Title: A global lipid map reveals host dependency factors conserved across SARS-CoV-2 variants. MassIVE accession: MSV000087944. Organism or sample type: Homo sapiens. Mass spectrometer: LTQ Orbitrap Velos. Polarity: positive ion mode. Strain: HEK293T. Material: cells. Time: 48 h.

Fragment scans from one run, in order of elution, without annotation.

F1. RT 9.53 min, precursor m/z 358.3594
n,peak_mz,INTENSITY
1,106.1362,88
2,115.0980,21
3,145.1668,100
4,150.0962,20
5,269.1846,26
6,270.2216,25
7,276.2118,25
8,314.3579,22
9,341.4117,16

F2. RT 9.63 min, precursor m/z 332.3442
n,peak_mz,INTENSITY
1,91.0398,4
2,106.1332,4
3,107.0796,13
4,121.9468,3
5,177.1792,6
6,247.1393,10
7,264.0836,6
8,268.1780,7
9,296.3405,8
10,296.9452,8
11,300.3123,6
12,313.3293,100
13,314.2931,61
14,315.1818,6

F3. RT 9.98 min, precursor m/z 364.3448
n,peak_mz,INTENSITY
1,253.2673,7
2,254.2840,21
3,270.2640,3
4,271.2942,20
5,272.3110,100
6,290.3028,65
7,344.3232,3
8,345.3734,15
9,346.3243,57

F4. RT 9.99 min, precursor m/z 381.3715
n,peak_mz,INTENSITY
1,97.8657,67
2,159.2047,100
3,202.9235,78
4,273.8008,82

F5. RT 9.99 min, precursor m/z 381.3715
n,peak_mz,INTENSITY
1,321.3537,7
2,323.0918,3
3,335.2646,4
4,346.4249,19
5,363.3199,33
6,364.3546,100

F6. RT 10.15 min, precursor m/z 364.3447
n,peak_mz,INTENSITY
1,150.0256,3
2,254.3182,19
3,270.1485,2
4,271.3137,19
5,272.3102,100
6,289.2031,3
7,290.3086,67
8,345.3877,16
9,346.3839,56

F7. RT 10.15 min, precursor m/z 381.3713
n,peak_mz,INTENSITY
1,105.0666,76
2,110.0468,83
3,161.0016,75
4,200.0443,79
5,222.1865,93
6,275.1128,84
7,285.3492,82
8,299.0425,100
9,304.6704,92
10,323.9755,78
11,352.9597,81
12,369.1288,92

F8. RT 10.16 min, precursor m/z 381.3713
n,peak_mz,INTENSITY
1,123.1264,6
2,153.1186,3
3,179.1907,6
4,209.2221,3
5,214.1480,5
6,215.1628,3
7,224.2199,7
8,235.1631,5
9,260.2391,4
10,261.0732,4
11,269.3188,4
12,281.0513,5
13,305.1265,16
14,309.0765,14
15,312.9541,4
16,321.2528,19
17,323.2156,20
18,337.3302,4
19,339.1024,9
20,349.3155,8
21,363.2930,100
22,364.3252,91

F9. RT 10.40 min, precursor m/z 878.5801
n,peak_mz,INTENSITY
1,527.3542,26
2,577.5893,13
3,579.6308,8
4,581.2807,10
5,605.5485,6
6,636.7050,6
7,637.3667,14
8,675.4038,15
9,692.3329,22
10,693.2806,62
11,712.0259,5
12,731.5261,68
13,748.0476,25
14,749.2922,100
15,750.2582,5
16,787.6199,27
17,796.1000,7
18,805.4105,11
19,818.5040,8
20,843.5618,26
21,860.7821,7
22,861.9240,6

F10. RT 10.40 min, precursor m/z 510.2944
n,peak_mz,INTENSITY
1,104.1072,12
2,167.9802,48
3,184.0744,2
4,449.2414,100
5,467.2532,6
6,510.2932,65

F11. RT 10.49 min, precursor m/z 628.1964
n,peak_mz,INTENSITY
1,310.1545,11
2,341.4106,48
3,343.2632,12
4,381.3518,15
5,415.3940,30
6,503.5188,11
7,509.9898,31
8,512.3328,16
9,529.3371,12
10,545.2244,11
11,546.1298,25
12,566.6406,15
13,567.3765,22
14,568.3876,43
15,570.2806,19
16,592.3250,35
17,593.2864,16
18,608.8051,12
19,609.4979,39
20,610.6757,85
21,611.5208,100
22,612.8622,13

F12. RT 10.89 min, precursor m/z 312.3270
n,peak_mz,INTENSITY
1,311.2949,12
2,312.2580,1
3,312.2982,10
4,312.3277,100
5,312.3634,15
